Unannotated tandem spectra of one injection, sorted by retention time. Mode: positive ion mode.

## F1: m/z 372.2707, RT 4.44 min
372.2746 ... 100,
199.1384 ... 39,
165.0725 ... 38,
340.1508 ... 31,
125.0993 ... 28,
301.1836 ... 28,
145.0555 ... 27,
215.1752 ... 27,
336.1774 ... 27,
347.1429 ... 27,
85.0268 ... 26,
99.0654 ... 25,
163.1082 ... 25,
110.9918 ... 24,
203.0894 ... 24,
269.1996 ... 24,
282.1637 ... 24,
355.1661 ... 24,
161.1380 ... 23,
285.0984 ... 23,
357.1731 ... 23,
200.1429 ... 22,
325.1688 ... 22,
149.0960 ... 21,
175.1098 ... 21,
183.1762 ... 21,
255.2246 ... 21,
275.1660 ... 21,
353.2285 ... 21,
337.2444 ... 20,
150.0580 ... 19,
169.0778 ... 19,
189.1142 ... 19,
215.1285 ... 19,
233.1691 ... 19,
269.2290 ... 19

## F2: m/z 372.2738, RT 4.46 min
372.2766 ... 100,
169.1580 ... 31,
99.0752 ... 28,
107.0886 ... 28,
233.1903 ... 28,
357.2068 ... 28,
310.2224 ... 26,
133.0971 ... 26,
165.1313 ... 26,
321.1769 ... 26,
151.1504 ... 24,
95.0866 ... 23,
109.0990 ... 23,
113.0658 ... 23,
195.1037 ... 23,
240.1230 ... 23,
244.9613 ... 23,
211.0903 ... 22,
268.2690 ... 21,
149.1348 ... 20,
217.1544 ... 20,
147.1110 ... 20,
189.0840 ... 20,
228.1724 ... 19,
308.1668 ... 19,
159.1169 ... 18,
211.1395 ... 18,
278.0573 ... 18,
155.1105 ... 18,
167.0871 ... 18,
205.1486 ... 18,
255.2135 ... 18,
279.2274 ... 18,
298.2564 ... 18,
184.1438 ... 17,
190.1370 ... 17

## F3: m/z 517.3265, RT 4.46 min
464.2855 ... 100,
500.3015 ... 89,
501.3094 ... 62,
465.2896 ... 59,
339.2684 ... 46,
138.1036 ... 44,
316.1573 ... 43,
222.0829 ... 39,
335.2091 ... 39,
131.0488 ... 37,
220.1078 ... 37,
221.1135 ... 37,
83.0478 ... 36,
107.0886 ... 36,
391.2777 ... 36,
340.2742 ... 35,
163.1387 ... 34,
273.2268 ... 34,
508.7932 ... 34,
195.0786 ... 33,
397.0224 ... 33,
423.6805 ... 33,
462.3070 ... 33,
482.2888 ... 33,
108.0863 ... 32,
167.0690 ... 32,
199.0909 ... 32,
257.0891 ... 32,
486.3086 ... 32,
231.0936 ... 31,
256.2149 ... 31,
265.1468 ... 31,
379.2099 ... 31,
446.2311 ... 31,
496.7681 ... 31,
313.2639 ... 30

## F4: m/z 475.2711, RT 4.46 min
475.2720 ... 100,
439.2820 ... 46,
227.1317 ... 45,
441.2412 ... 44,
277.1448 ... 41,
181.1279 ... 34,
265.2571 ... 33,
349.1269 ... 32,
245.1373 ... 31,
348.1563 ... 31,
459.2736 ... 31,
243.0636 ... 30,
209.1159 ... 29,
161.1303 ... 28,
189.0265 ... 28,
207.1880 ... 28,
295.0904 ... 28,
109.0678 ... 27,
163.1099 ... 27,
225.1084 ... 27,
281.1509 ... 27,
435.1278 ... 27,
99.0476 ... 26,
164.1475 ... 26,
283.1613 ... 26,
318.1753 ... 26,
323.1285 ... 26,
393.2814 ... 26,
473.2563 ... 26,
157.1111 ... 25,
225.1317 ... 25,
320.1552 ... 25,
326.1749 ... 25,
159.0817 ... 25,
296.1724 ... 25,
181.0736 ... 24

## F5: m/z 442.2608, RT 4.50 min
442.2650 ... 100,
189.1289 ... 32,
321.2457 ... 29,
175.1131 ... 26,
143.0787 ... 22,
133.1052 ... 22,
171.1155 ... 22,
190.1289 ... 21,
440.3045 ... 18,
303.2328 ... 18,
105.0704 ... 16,
261.2330 ... 16,
162.1406 ... 15,
225.0129 ... 15,
283.1648 ... 15,
105.0010 ... 14,
184.0738 ... 14,
274.1626 ... 14,
293.1079 ... 14,
322.2336 ... 14,
97.0284 ... 13,
243.1879 ... 13,
195.1343 ... 13,
227.1208 ... 13,
241.0745 ... 13,
271.1767 ... 13,
165.1288 ... 12,
187.1490 ... 12,
197.1340 ... 12,
121.0651 ... 12,
167.1386 ... 12,
187.1257 ... 12,
239.1212 ... 12,
261.1476 ... 12,
280.1367 ... 12,
285.2496 ... 12

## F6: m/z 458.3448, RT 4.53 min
458.3462 ... 100,
456.3358 ... 51,
425.2441 ... 45,
423.2825 ... 43,
213.1048 ... 41,
227.1279 ... 39,
231.1215 ... 38,
283.1429 ... 36,
259.1653 ... 34,
257.1143 ... 33,
251.1240 ... 32,
423.2233 ... 32,
440.2661 ... 32,
134.0752 ... 31,
157.0931 ... 31,
161.1327 ... 31,
184.0735 ... 31,
356.3053 ... 31,
164.0351 ... 29,
304.1523 ... 27,
439.2230 ... 27,
441.2930 ... 27,
172.1077 ... 26,
373.1818 ... 25,
109.1010 ... 25,
210.1190 ... 25,
95.0882 ... 24,
175.0384 ... 24,
183.1801 ... 24,
237.1196 ... 24,
273.1903 ... 24,
277.0816 ... 24,
452.2582 ... 24,
107.0864 ... 23,
147.1157 ... 23,
173.1019 ... 23

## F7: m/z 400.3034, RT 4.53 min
400.3056 ... 100,
85.0266 ... 11,
123.0804 ... 11,
286.1603 ... 10,
224.1371 ... 10,
155.1079 ... 10,
245.1405 ... 10,
97.0675 ... 9,
95.0862 ... 9,
398.2147 ... 9,
137.1316 ... 9,
227.0545 ... 9,
233.0897 ... 9,
135.0477 ... 8,
163.0432 ... 8,
199.1465 ... 8,
316.0613 ... 8,
367.2247 ... 8,
384.2032 ... 8,
129.0659 ... 8,
221.1860 ... 8,
239.0901 ... 8,
249.1114 ... 8,
274.1391 ... 8,
383.1031 ... 8,
147.0770 ... 7,
243.1348 ... 7,
246.1593 ... 7,
382.6979 ... 7,
193.0864 ... 7,
202.0686 ... 7,
221.1548 ... 7,
253.0369 ... 7,
335.1407 ... 7,
341.0838 ... 7,
383.2879 ... 7

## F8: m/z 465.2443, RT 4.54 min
465.2449 ... 100,
463.2654 ... 66,
249.1035 ... 42,
297.1372 ... 35,
447.2535 ... 31,
245.1333 ... 30,
250.1076 ... 29,
449.7841 ... 27,
133.0624 ... 26,
145.1033 ... 23,
257.1527 ... 23,
298.1288 ... 23,
131.0851 ... 22,
174.9778 ... 22,
307.0488 ... 22,
99.0474 ... 21,
223.0822 ... 21,
417.2933 ... 21,
129.0591 ... 21,
177.1631 ... 21,
429.1948 ... 21,
370.2178 ... 20,
391.2458 ... 20,
165.1260 ... 19,
147.0770 ... 19,
147.1229 ... 19,
185.1394 ... 19,
317.2166 ... 19,
429.1412 ... 19,
165.0697 ... 18,
349.2009 ... 18,
356.1797 ... 18,
433.2061 ... 18,
145.0289 ... 18,
277.1943 ... 18,
331.1605 ... 18

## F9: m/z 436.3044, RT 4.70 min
436.3042 ... 100,
434.2599 ... 17,
121.0430 ... 14,
341.1608 ... 14,
247.1350 ... 13,
172.0789 ... 13,
336.1888 ... 13,
155.1127 ... 12,
425.7359 ... 12,
131.0850 ... 12,
228.1285 ... 12,
388.9249 ... 12,
125.0968 ... 11,
143.0856 ... 11,
162.1073 ... 11,
264.1376 ... 11,
287.1694 ... 11,
173.0809 ... 11,
247.0285 ... 11,
393.2294 ... 11,
157.1008 ... 11,
177.1312 ... 11,
332.2483 ... 11,
420.3224 ... 11,
139.0771 ... 10,
199.0958 ... 10,
210.1073 ... 10,
245.1349 ... 10,
257.1864 ... 10,
291.1973 ... 10,
312.0695 ... 10,
319.1808 ... 10,
137.0965 ... 10,
151.1108 ... 10,
213.1667 ... 10,
251.1711 ... 10

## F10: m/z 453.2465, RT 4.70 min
451.2681 ... 100,
437.2447 ... 83,
439.3185 ... 73,
451.2332 ... 68,
421.2606 ... 67,
293.2181 ... 64,
188.1183 ... 59,
159.1141 ... 58,
271.1007 ... 55,
209.1155 ... 53,
211.0639 ... 53,
419.2404 ... 53,
124.0411 ... 50,
195.0839 ... 50,
225.0423 ... 50,
267.1248 ... 50,
167.0790 ... 47,
202.1025 ... 47,
202.9896 ... 47,
101.0672 ... 45,
175.1174 ... 45,
189.1138 ... 45,
415.1761 ... 45,
211.0871 ... 44,
264.2456 ... 44,
245.1198 ... 42,
246.1185 ... 42,
366.1593 ... 42,
139.0716 ... 41,
144.0783 ... 41,
179.1406 ... 41,
311.2188 ... 41,
373.1546 ... 41,
109.0968 ... 39,
118.1032 ... 39,
193.1112 ... 39

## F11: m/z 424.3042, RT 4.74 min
424.3053 ... 100,
149.0983 ... 19,
422.2666 ... 17,
407.2416 ... 17,
125.0993 ... 15,
417.7250 ... 15,
312.2108 ... 14,
131.0829 ... 14,
406.2375 ... 14,
160.0678 ... 14,
205.1549 ... 14,
363.1784 ... 14,
109.0658 ... 13,
165.1185 ... 13,
405.2776 ... 13,
422.2136 ... 13,
226.1075 ... 13,
267.1611 ... 13,
405.7480 ... 13,
422.7709 ... 12,
95.0475 ... 12,
135.0895 ... 12,
279.1609 ... 12,
279.1942 ... 12,
294.0888 ... 12,
147.1279 ... 11,
175.1545 ... 11,
265.1176 ... 11,
286.2089 ... 11,
411.1694 ... 11,
283.1360 ... 11,
149.1372 ... 11,
221.1194 ... 11,
240.1323 ... 11,
263.2031 ... 11,
365.2295 ... 11

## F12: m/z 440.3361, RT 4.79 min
440.3362 ... 100,
95.0856 ... 16,
157.0462 ... 14,
187.1421 ... 14,
137.1099 ... 13,
232.0938 ... 12,
145.1035 ... 11,
353.1910 ... 11,
97.0637 ... 10,
123.1159 ... 10,
127.0739 ... 10,
224.0938 ... 10,
124.1079 ... 10,
149.0546 ... 10,
184.0736 ... 10,
219.1753 ... 10,
153.0909 ... 9,
173.1048 ... 9,
257.2010 ... 9,
273.0953 ... 9,
353.2284 ... 9,
162.1330 ... 9,
189.1361 ... 9,
303.2053 ... 9,
362.2001 ... 9,
105.0704 ... 9,
186.0784 ... 9,
245.1533 ... 9,
251.1401 ... 9,
364.2496 ... 9,
135.0744 ... 9,
423.2545 ... 9,
107.0825 ... 8,
115.1143 ... 8,
144.1049 ... 8,
183.0968 ... 8

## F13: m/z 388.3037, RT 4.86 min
388.3065 ... 100,
191.1804 ... 19,
347.1386 ... 15,
85.0295 ... 14,
200.1060 ... 14,
171.0643 ... 14,
385.7505 ... 13,
167.1384 ... 12,
155.1055 ... 12,
165.0441 ... 12,
227.1356 ... 11,
246.1844 ... 11,
112.0853 ... 11,
86.0359 ... 11,
296.2304 ... 11,
352.2293 ... 11,
154.0977 ... 10,
312.2246 ... 10,
371.2339 ... 10,
166.1281 ... 10,
217.1483 ... 10,
270.1836 ... 10,
279.1707 ... 10,
196.1313 ... 9,
273.1838 ... 9,
386.2938 ... 9,
209.1503 ... 9,
231.1328 ... 9,
268.2231 ... 9,
272.1611 ... 9,
369.2553 ... 9,
99.0851 ... 9,
116.0584 ... 9,
189.0866 ... 9,
209.1157 ... 9,
370.2753 ... 9

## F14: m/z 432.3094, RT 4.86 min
415.3069 ... 100,
414.3002 ... 91,
179.1461 ... 37,
184.0760 ... 37,
184.0950 ... 36,
104.1069 ... 35,
205.1148 ... 35,
243.0603 ... 35,
95.0824 ... 33,
250.1404 ... 33,
333.1822 ... 33,
145.0434 ... 32,
167.1101 ... 32,
271.1173 ... 32,
397.2959 ... 32,
398.2253 ... 31,
401.6703 ... 31,
209.1157 ... 30,
257.1495 ... 30,
314.1983 ... 30,
361.1771 ... 30,
149.1031 ... 29,
172.0973 ... 29,
179.1008 ... 29,
219.1396 ... 29,
352.3153 ... 29,
353.2124 ... 29,
136.1167 ... 28,
215.1790 ... 28,
241.1392 ... 28,
247.2041 ... 28,
250.0963 ... 28,
327.1789 ... 28,
409.3579 ... 28,
191.1570 ... 27,
233.1627 ... 27

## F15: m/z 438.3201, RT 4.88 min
438.3210 ... 100,
99.0797 ... 3,
85.0314 ... 2,
436.2755 ... 2,
436.3050 ... 2,
135.1176 ... 2,
119.0872 ... 2,
157.0508 ... 2,
127.1132 ... 1,
97.0636 ... 1,
161.1125 ... 1,
125.0978 ... 1,
379.2488 ... 1,
165.1222 ... 1,
120.0919 ... 1,
189.1264 ... 1,
161.1337 ... 1,
91.0545 ... 1,
163.1162 ... 1,
107.0885 ... 1,
153.1252 ... 1,
179.1387 ... 1,
93.0690 ... 1,
123.0407 ... 1,
267.1544 ... 1,
241.1082 ... 1,
84.9881 ... 1,
199.1011 ... 1,
281.1695 ... 1,
289.1067 ... 1,
77.0374 ... 1,
86.0932 ... 1,
227.0626 ... 1,
277.2128 ... 1,
378.2425 ... 1,
401.2594 ... 1

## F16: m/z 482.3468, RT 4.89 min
482.3456 ... 100,
480.2955 ... 34,
467.2673 ... 33,
392.1840 ... 31,
111.1176 ... 29,
167.0586 ... 29,
342.1514 ... 29,
184.0734 ... 28,
86.0323 ... 26,
147.1206 ... 25,
386.1966 ... 25,
465.2436 ... 25,
292.1725 ... 25,
137.0943 ... 24,
212.0896 ... 24,
223.0929 ... 24,
269.1666 ... 24,
139.1140 ... 23,
175.1570 ... 23,
379.2153 ... 23,
446.2981 ... 23,
461.3284 ... 23,
479.1849 ... 23,
207.1019 ... 22,
295.1791 ... 22,
381.0907 ... 22,
145.0493 ... 21,
225.1471 ... 21,
338.0967 ... 21,
465.3665 ... 21,
167.1410 ... 20,
186.1923 ... 20,
255.1734 ... 20,
257.0953 ... 20,
259.1718 ... 20,
443.2155 ... 20

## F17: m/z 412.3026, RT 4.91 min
412.3065 ... 100,
410.2900 ... 64,
123.1205 ... 32,
323.2473 ... 31,
204.1297 ... 29,
125.0550 ... 28,
114.0954 ... 27,
163.1499 ... 27,
409.2744 ... 27,
367.7094 ... 26,
143.1051 ... 26,
157.0714 ... 25,
129.1024 ... 24,
180.9824 ... 24,
237.1640 ... 24,
273.0463 ... 24,
93.0680 ... 23,
209.1163 ... 23,
217.1225 ... 23,
227.1212 ... 23,
229.0882 ... 23,
281.1414 ... 23,
165.1239 ... 22,
225.1656 ... 22,
167.1028 ... 22,
214.2475 ... 22,
111.0843 ... 21,
203.0471 ... 21,
410.2158 ... 21,
237.1333 ... 20,
120.0398 ... 19,
189.1646 ... 19,
203.1067 ... 19,
223.1352 ... 19,
289.1413 ... 19,
369.1773 ... 19

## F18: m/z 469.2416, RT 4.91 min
469.2451 ... 100,
467.2582 ... 58,
257.1534 ... 40,
418.2307 ... 39,
295.1606 ... 35,
167.1060 ... 34,
161.0978 ... 33,
203.1776 ... 33,
323.2007 ... 31,
191.1190 ... 31,
467.3030 ... 31,
149.0962 ... 30,
213.0773 ... 30,
219.1887 ... 30,
241.1460 ... 30,
259.1308 ... 30,
97.1011 ... 29,
171.1012 ... 29,
237.1991 ... 28,
339.2447 ... 28,
429.2455 ... 28,
155.0166 ... 27,
100.1109 ... 26,
125.0973 ... 26,
239.1204 ... 26,
390.2313 ... 26,
205.1210 ... 25,
353.9629 ... 25,
361.2045 ... 25,
149.0597 ... 24,
175.0995 ... 24,
222.1160 ... 24,
225.1507 ... 24,
277.1288 ... 24,
314.1992 ... 24,
356.2220 ... 24

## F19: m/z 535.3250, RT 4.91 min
184.0741 ... 100,
535.3236 ... 48,
104.1068 ... 42,
185.0804 ... 36,
533.2744 ... 31,
317.0847 ... 28,
209.1249 ... 19,
221.0636 ... 19,
289.1007 ... 19,
533.3104 ... 19,
205.1182 ... 18,
208.0894 ... 18,
321.1525 ... 18,
518.3132 ... 17,
193.0981 ... 16,
249.0838 ... 16,
299.2965 ... 16,
391.2193 ... 16,
526.2036 ... 16,
209.0827 ... 16,
223.0632 ... 16,
275.2060 ... 16,
417.2619 ... 16,
279.1548 ... 15,
325.1513 ... 15,
221.1347 ... 15,
386.1506 ... 15,
394.2740 ... 15,
499.2191 ... 15,
503.2884 ... 15,
269.1803 ... 14,
302.1767 ... 14,
391.2509 ... 14,
421.2090 ... 14,
500.8208 ... 14,
517.3649 ... 14

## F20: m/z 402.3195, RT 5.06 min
402.3208 ... 100,
400.3113 ... 26,
85.0275 ... 15,
155.1082 ... 12,
95.0890 ... 11,
97.0637 ... 11,
231.1665 ... 11,
318.9753 ... 10,
115.0374 ... 10,
168.1443 ... 10,
176.1106 ... 10,
86.0324 ... 10,
369.2343 ... 10,
139.0438 ... 9,
366.2479 ... 9,
145.0469 ... 9,
189.0869 ... 9,
256.2024 ... 9,
144.1131 ... 9,
193.2030 ... 9,
259.0600 ... 9,
345.2256 ... 9,
385.1530 ... 9,
400.2338 ... 9,
347.2839 ... 9,
367.2331 ... 9,
123.1138 ... 8,
128.1177 ... 8,
130.0522 ... 8,
96.0911 ... 8,
97.0991 ... 8,
109.0970 ... 8,
123.0828 ... 8,
137.1272 ... 8,
207.1738 ... 8,
211.1541 ... 8

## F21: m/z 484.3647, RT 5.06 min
484.3641 ... 100,
281.2495 ... 13,
144.1020 ... 12,
292.1899 ... 10,
169.1063 ... 10,
107.0866 ... 9,
425.2974 ... 9,
113.0575 ... 8,
164.0813 ... 8,
250.0652 ... 8,
109.0999 ... 8,
167.1155 ... 8,
203.1260 ... 8,
232.1485 ... 8,
467.2723 ... 8,
467.3067 ... 8,
99.0813 ... 8,
133.1021 ... 8,
447.2867 ... 8,
173.1323 ... 7,
277.1451 ... 7,
317.0966 ... 7,
419.3061 ... 7,
85.0250 ... 7,
104.1132 ... 7,
246.2160 ... 7,
111.0821 ... 7,
209.9059 ... 7,
268.0344 ... 7,
440.2527 ... 7,
141.1227 ... 7,
217.1370 ... 7,
231.1604 ... 7,
440.3280 ... 7,
161.0622 ... 6,
283.1314 ... 6

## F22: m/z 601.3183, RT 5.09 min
413.2157 ... 100,
583.3140 ... 75,
227.1288 ... 62,
397.2232 ... 37,
189.1093 ... 29,
414.2071 ... 29,
415.2386 ... 24,
395.2069 ... 23,
398.2309 ... 16,
171.1026 ... 15,
228.1318 ... 14,
269.1377 ... 14,
584.3127 ... 14,
379.2134 ... 14,
467.2510 ... 14,
243.1232 ... 14,
245.1456 ... 13,
418.2589 ... 13,
123.0440 ... 12,
299.1551 ... 12,
184.0710 ... 12,
443.2666 ... 12,
235.0905 ... 12,
187.0995 ... 11,
233.0781 ... 11,
117.0950 ... 11,
584.2321 ... 11,
585.3287 ... 11,
121.0718 ... 11,
276.1747 ... 11,
581.3354 ... 11,
99.0436 ... 10,
255.1294 ... 10,
363.1865 ... 10,
598.3794 ... 10,
101.0955 ... 10

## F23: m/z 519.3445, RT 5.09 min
519.3463 ... 100,
517.3093 ... 26,
517.2825 ... 20,
230.1171 ... 18,
137.0666 ... 16,
303.8405 ... 16,
121.1025 ... 16,
269.0658 ... 16,
289.1716 ... 15,
361.1362 ... 15,
500.2547 ... 15,
390.2192 ... 14,
184.1088 ... 14,
240.1388 ... 14,
263.0952 ... 14,
273.1877 ... 13,
305.0915 ... 13,
480.9879 ... 13,
335.1815 ... 13,
465.2858 ... 13,
113.0999 ... 12,
327.1400 ... 12,
467.2639 ... 12,
501.3211 ... 12,
91.0521 ... 11,
228.1276 ... 11,
295.6760 ... 11,
321.1273 ... 11,
370.2109 ... 11,
489.7716 ... 11,
326.2185 ... 11,
343.1510 ... 11,
123.1160 ... 10,
227.0400 ... 10,
235.1776 ... 10,
299.0552 ... 10

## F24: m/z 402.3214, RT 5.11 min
402.3246 ... 100,
87.0346 ... 15,
199.0766 ... 15,
326.1681 ... 15,
259.1562 ... 13,
383.2014 ... 13,
85.0317 ... 12,
325.2432 ... 12,
195.0983 ... 12,
155.0676 ... 11,
179.1837 ... 11,
209.1362 ... 11,
224.2102 ... 11,
125.0838 ... 11,
145.0556 ... 10,
172.1107 ... 10,
328.1889 ... 10,
180.1046 ... 10,
204.1206 ... 10,
223.0755 ... 10,
177.1343 ... 9,
229.1905 ... 9,
303.1431 ... 9,
323.0823 ... 9,
343.2579 ... 9,
125.1016 ... 8,
162.9583 ... 8,
201.1444 ... 8,
263.0790 ... 8,
319.1568 ... 8,
362.0411 ... 8,
209.1161 ... 8,
231.1635 ... 8,
267.1711 ... 8,
299.1240 ... 8,
227.1330 ... 8

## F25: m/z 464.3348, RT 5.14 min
464.3382 ... 100,
462.3185 ... 14,
245.1373 ... 9,
171.1179 ... 8,
189.1269 ... 6,
99.0764 ... 6,
303.2271 ... 5,
246.1395 ... 5,
85.0285 ... 4,
85.0763 ... 4,
95.0838 ... 4,
159.1180 ... 4,
147.1186 ... 3,
247.1385 ... 3,
445.2836 ... 3,
175.1492 ... 3,
273.1673 ... 3,
217.1478 ... 3,
131.0804 ... 3,
105.0887 ... 3,
147.1147 ... 3,
155.0584 ... 3,
207.1373 ... 3,
276.0981 ... 3,
417.2204 ... 3,
119.0865 ... 3,
145.0994 ... 3,
189.0758 ... 3,
391.2304 ... 3,
139.0507 ... 3,
157.0434 ... 3,
163.1437 ... 3,
219.1368 ... 3,
268.2657 ... 3,
278.8781 ... 3,
291.0776 ... 3

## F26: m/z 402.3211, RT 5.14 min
402.3208 ... 100,
85.0294 ... 13,
165.1620 ... 10,
155.1080 ... 8,
111.1135 ... 8,
187.1556 ... 7,
189.1251 ... 7,
159.0465 ... 7,
185.1341 ... 7,
263.1950 ... 7,
271.0815 ... 7,
373.2206 ... 7,
97.1029 ... 7,
243.1009 ... 7,
395.2545 ... 7,
208.0029 ... 6,
343.0989 ... 6,
350.1658 ... 6,
145.0405 ... 6,
237.2176 ... 6,
171.0644 ... 6,
175.1097 ... 6,
293.2186 ... 6,
129.1000 ... 6,
142.0847 ... 6,
146.0501 ... 6,
149.1372 ... 6,
195.0814 ... 6,
204.1293 ... 6,
245.0772 ... 6,
326.2397 ... 6,
384.2308 ... 6,
386.2125 ... 6,
400.3227 ... 5,
227.0667 ... 5,
231.1330 ... 5

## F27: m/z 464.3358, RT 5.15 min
464.3366 ... 100,
273.1722 ... 8,
187.1477 ... 6,
189.1279 ... 5,
218.1443 ... 5,
125.0962 ... 5,
246.1449 ... 5,
444.2617 ... 5,
171.1148 ... 4,
291.1597 ... 4,
416.2525 ... 4,
462.3193 ... 4,
139.0529 ... 4,
137.1340 ... 3,
153.0981 ... 3,
247.1446 ... 3,
114.0355 ... 3,
227.1342 ... 3,
228.1320 ... 3,
197.1534 ... 3,
111.1239 ... 3,
187.1200 ... 3,
314.1983 ... 3,
412.1953 ... 3,
149.1395 ... 3,
404.2567 ... 3,
105.0662 ... 3,
144.1028 ... 3,
278.1866 ... 3,
101.0593 ... 3,
156.1091 ... 3,
251.1208 ... 3,
88.9529 ... 3,
91.0538 ... 3,
98.1003 ... 3,
190.1616 ... 3

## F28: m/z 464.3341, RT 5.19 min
464.3354 ... 100,
462.3640 ... 34,
99.0802 ... 31,
233.0806 ... 28,
217.1131 ... 27,
425.2022 ... 25,
380.3290 ... 23,
462.3325 ... 23,
191.1432 ... 22,
135.0755 ... 22,
125.0925 ... 21,
357.2310 ... 21,
456.1970 ... 21,
137.0943 ... 20,
347.1609 ... 20,
203.1402 ... 20,
331.1931 ... 20,
137.1349 ... 19,
153.1252 ... 19,
219.0807 ... 19,
233.1931 ... 19,
237.0786 ... 19,
248.1694 ... 19,
274.1820 ... 19,
285.1955 ... 19,
319.2384 ... 19,
438.2819 ... 19,
427.2333 ... 18,
149.0958 ... 17,
180.1069 ... 17,
241.2041 ... 17,
293.2115 ... 17,
85.0266 ... 16,
93.0716 ... 16,
123.1158 ... 16,
195.1703 ... 16

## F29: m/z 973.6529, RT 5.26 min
371.3253 ... 100,
268.2628 ... 92,
370.2938 ... 44,
269.2659 ... 31,
187.0954 ... 23,
374.1286 ... 21,
203.1202 ... 20,
283.1375 ... 20,
297.2148 ... 20,
681.3785 ... 20,
372.3300 ... 19,
127.0781 ... 19,
221.1517 ... 18,
453.1860 ... 18,
511.1761 ... 18,
512.7577 ... 18,
740.8439 ... 18,
270.2751 ... 17,
300.2816 ... 17,
423.2824 ... 17,
445.9949 ... 17,
327.0851 ... 16,
466.1527 ... 16,
517.2726 ... 16,
377.1740 ... 15,
423.2373 ... 15,
619.3418 ... 15,
245.0762 ... 15,
249.1553 ... 15,
285.1180 ... 15,
330.2151 ... 15,
492.2149 ... 15,
616.2759 ... 15,
122.0926 ... 14,
482.0923 ... 14,
552.2634 ... 14

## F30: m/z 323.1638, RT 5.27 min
323.1663 ... 100,
176.0875 ... 32,
202.0974 ... 19,
264.1072 ... 18,
151.0735 ... 16,
243.0962 ... 15,
204.1238 ... 14,
111.0758 ... 13,
247.1138 ... 13,
259.1656 ... 13,
115.0311 ... 13,
207.1165 ... 13,
133.0677 ... 12,
177.0894 ... 12,
308.1447 ... 12,
159.0804 ... 12,
230.1308 ... 12,
253.0628 ... 12,
168.0540 ... 11,
215.1082 ... 11,
229.1243 ... 11,
295.1680 ... 11,
171.0750 ... 11,
200.0839 ... 11,
237.1760 ... 11,
173.1023 ... 10,
189.0514 ... 10,
231.1363 ... 10,
158.1063 ... 10,
107.0846 ... 10,
150.0435 ... 10,
165.0931 ... 10,
175.0786 ... 10,
201.0908 ... 10,
141.0446 ... 9,
170.0685 ... 9

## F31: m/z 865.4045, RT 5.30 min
173.0770 ... 100,
731.3952 ... 70,
217.1026 ... 68,
643.3830 ... 56,
218.1106 ... 53,
435.2052 ... 51,
484.7510 ... 48,
467.1732 ... 44,
250.1470 ... 42,
318.3175 ... 41,
323.0607 ... 41,
541.2655 ... 41,
807.3526 ... 41,
176.1205 ... 39,
324.1999 ... 39,
457.2659 ... 39,
649.3178 ... 39,
667.3701 ... 39,
862.4756 ... 39,
225.1175 ... 38,
267.1938 ... 38,
423.1480 ... 38,
432.2705 ... 38,
507.0789 ... 38,
165.0469 ... 37,
243.0824 ... 37,
268.2668 ... 37,
286.0474 ... 37,
387.1996 ... 37,
583.2188 ... 37,
265.1340 ... 35,
352.2186 ... 35,
395.1796 ... 35,
471.8767 ... 35,
227.1333 ... 34,
305.1365 ... 34

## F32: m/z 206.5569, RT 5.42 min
105.0337 ... 100,
197.0084 ... 49,
160.9887 ... 39,
195.0451 ... 33,
105.0519 ... 27,
99.0494 ... 25,
178.9702 ... 23,
179.0022 ... 19,
144.9954 ... 14,
106.0360 ... 10

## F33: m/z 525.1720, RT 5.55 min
525.1727 ... 100,
321.1694 ... 6,
144.0903 ... 6,
523.3317 ... 6,
105.0662 ... 6,
124.0811 ... 5,
507.3159 ... 5,
209.1157 ... 5,
223.9980 ... 5,
295.1037 ... 5,
308.2014 ... 5,
349.3163 ... 5,
377.1084 ... 5,
431.3387 ... 5,
95.0086 ... 5,
231.0964 ... 5,
157.1183 ... 5,
185.0987 ... 5,
254.1850 ... 5,
403.1324 ... 5,
179.1327 ... 4,
199.1296 ... 4,
411.2376 ... 4,
480.3338 ... 4,
508.3077 ... 4,
123.1158 ... 4,
143.1047 ... 4,
211.1306 ... 4,
399.7209 ... 4,
511.3789 ... 4,
151.0988 ... 4,
212.1272 ... 4,
175.0990 ... 4,
215.1661 ... 4,
281.1306 ... 4,
419.2686 ... 4

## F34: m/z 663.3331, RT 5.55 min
663.3383 ... 100,
249.1093 ... 23,
475.2313 ... 16,
661.3943 ... 10,
363.6944 ... 9,
469.4522 ... 9,
121.1000 ... 9,
453.2964 ... 9,
101.0573 ... 8,
309.2057 ... 8,
445.3224 ... 8,
167.1126 ... 8,
173.1255 ... 8,
271.2255 ... 8,
421.2078 ... 8,
189.1057 ... 8,
211.0612 ... 8,
177.1340 ... 7,
240.1592 ... 7,
459.2794 ... 7,
247.1821 ... 7,
263.1582 ... 7,
298.2354 ... 7,
219.1750 ... 7,
563.3210 ... 7,
205.1575 ... 7,
227.1068 ... 7,
459.3542 ... 7,
519.3175 ... 7,
624.3560 ... 7,
643.3748 ... 7,
146.1005 ... 6,
221.1340 ... 6,
421.1588 ... 6,
467.3016 ... 6,
476.2403 ... 6

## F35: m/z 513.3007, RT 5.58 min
467.2609 ... 100,
513.3054 ... 50,
468.2672 ... 32,
163.1158 ... 15,
263.1661 ... 15,
275.2070 ... 15,
449.2907 ... 15,
250.1060 ... 14,
477.2388 ... 14,
477.3563 ... 14,
133.0856 ... 14,
158.0436 ... 14,
246.1566 ... 14,
297.2428 ... 14,
475.3352 ... 14,
511.2767 ... 14,
123.0818 ... 13,
201.0737 ... 13,
277.0787 ... 13,
479.4689 ... 13,
98.1064 ... 13,
193.1587 ... 13,
194.0731 ... 13,
268.1615 ... 13,
98.0669 ... 12,
245.1369 ... 12,
209.1592 ... 12,
233.0566 ... 12,
233.0809 ... 12,
245.2295 ... 12,
297.2188 ... 12,
355.1436 ... 12,
401.2598 ... 12,
242.1797 ... 12,
227.1269 ... 11,
381.7484 ... 11

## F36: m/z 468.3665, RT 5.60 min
468.3673 ... 100,
109.1047 ... 11,
307.2619 ... 9,
187.1506 ... 7,
125.0591 ... 7,
382.2269 ... 6,
119.0878 ... 6,
363.2201 ... 6,
85.0285 ... 6,
95.0851 ... 6,
141.1296 ... 6,
144.0641 ... 6,
187.1311 ... 6,
97.1048 ... 6,
343.2317 ... 6,
138.1317 ... 5,
193.1641 ... 5,
271.2552 ... 5,
435.2814 ... 5,
126.0231 ... 5,
289.1475 ... 5,
433.2976 ... 5,
466.3639 ... 5,
149.1007 ... 5,
201.1543 ... 5,
239.0903 ... 5,
279.1309 ... 5,
308.2661 ... 5,
453.3306 ... 5,
233.1112 ... 5,
240.1322 ... 5,
453.2497 ... 5,
458.3990 ... 5,
97.0676 ... 5,
453.2119 ... 5,
453.2882 ... 5

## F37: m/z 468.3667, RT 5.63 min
468.3709 ... 100,
95.0876 ... 17,
99.0802 ... 15,
141.0893 ... 9,
311.1840 ... 9,
85.0285 ... 9,
235.0916 ... 9,
241.1949 ... 9,
431.2272 ... 9,
143.1024 ... 8,
245.0452 ... 8,
283.1644 ... 8,
175.1481 ... 8,
134.1075 ... 8,
435.3184 ... 8,
466.7637 ... 8,
144.1062 ... 8,
237.1664 ... 8,
435.2355 ... 8,
123.1180 ... 7,
181.0865 ... 7,
226.0744 ... 7,
237.1971 ... 7,
296.1653 ... 7,
300.1921 ... 7,
341.1906 ... 7,
179.1727 ... 7,
453.2287 ... 7,
110.1080 ... 7,
153.1005 ... 7,
173.1563 ... 7,
125.0970 ... 7,
127.1141 ... 7,
217.1983 ... 7,
247.3074 ... 7,
273.1509 ... 7

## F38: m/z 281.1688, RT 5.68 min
281.1700 ... 100,
203.1141 ... 43,
174.0913 ... 33,
133.0663 ... 28,
99.0475 ... 22,
149.0327 ... 21,
265.1835 ... 21,
184.0735 ... 19,
191.0663 ... 19,
163.0776 ... 18,
107.0474 ... 17,
177.0970 ... 17,
203.1403 ... 17,
227.1028 ... 16,
109.1011 ... 15,
133.0098 ... 14,
187.1011 ... 14,
125.0926 ... 13,
235.2078 ... 13,
195.1371 ... 13,
231.0755 ... 13,
250.0713 ... 13,
117.0711 ... 12,
225.0845 ... 12,
211.0787 ... 12,
251.2473 ... 12,
261.2086 ... 12,
237.2187 ... 11,
205.1549 ... 11,
267.1155 ... 11,
137.0291 ... 10,
247.0822 ... 9,
264.2558 ... 9,
204.1549 ... 8

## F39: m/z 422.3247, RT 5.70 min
422.3279 ... 100,
320.3012 ... 15,
115.1099 ... 13,
212.1765 ... 10,
139.0740 ... 9,
215.1164 ... 9,
397.1648 ... 9,
179.1460 ... 8,
207.1075 ... 8,
403.2904 ... 8,
420.2218 ... 8,
105.0723 ... 8,
147.1108 ... 8,
183.1396 ... 8,
89.0600 ... 7,
233.1748 ... 7,
323.1496 ... 7,
385.3398 ... 7,
412.2155 ... 7,
125.0613 ... 7,
131.0874 ... 7,
173.1546 ... 7,
174.1305 ... 7,
199.0931 ... 7,
367.2121 ... 7,
136.1167 ... 7,
165.0901 ... 7,
173.1098 ... 7,
294.1671 ... 7,
109.0719 ... 6,
341.2662 ... 6,
137.1386 ... 6,
171.0616 ... 6,
349.1525 ... 6,
85.0305 ... 6,
157.0635 ... 6

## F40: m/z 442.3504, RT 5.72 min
442.3520 ... 100,
85.0281 ... 10,
440.3309 ... 7,
145.0488 ... 5,
423.3298 ... 5,
424.3278 ... 5,
177.1074 ... 4,
165.1157 ... 4,
125.1370 ... 4,
133.0624 ... 4,
178.1133 ... 4,
95.0862 ... 4,
99.0774 ... 4,
146.0572 ... 4,
86.0230 ... 4,
144.1333 ... 4,
167.0997 ... 4,
295.2268 ... 4,
245.1511 ... 4,
245.2257 ... 4,
332.3065 ... 4,
383.2122 ... 4,
427.3180 ... 4,
185.0662 ... 4,
259.2518 ... 4,
289.0523 ... 4,
396.7084 ... 4,
261.0988 ... 3,
407.2933 ... 3,
428.2793 ... 3,
162.1150 ... 3,
144.0664 ... 3,
253.1414 ... 3,
309.1776 ... 3,
363.2501 ... 3,
439.7547 ... 3

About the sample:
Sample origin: Homo sapiens
Instrument: maXis
Sample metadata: method: reverse phase C18, positive ESI, Maxis Impact II; material: skin swab, armpit; clinical group: healthy; time: Week 9
Data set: Lululemon clothes study
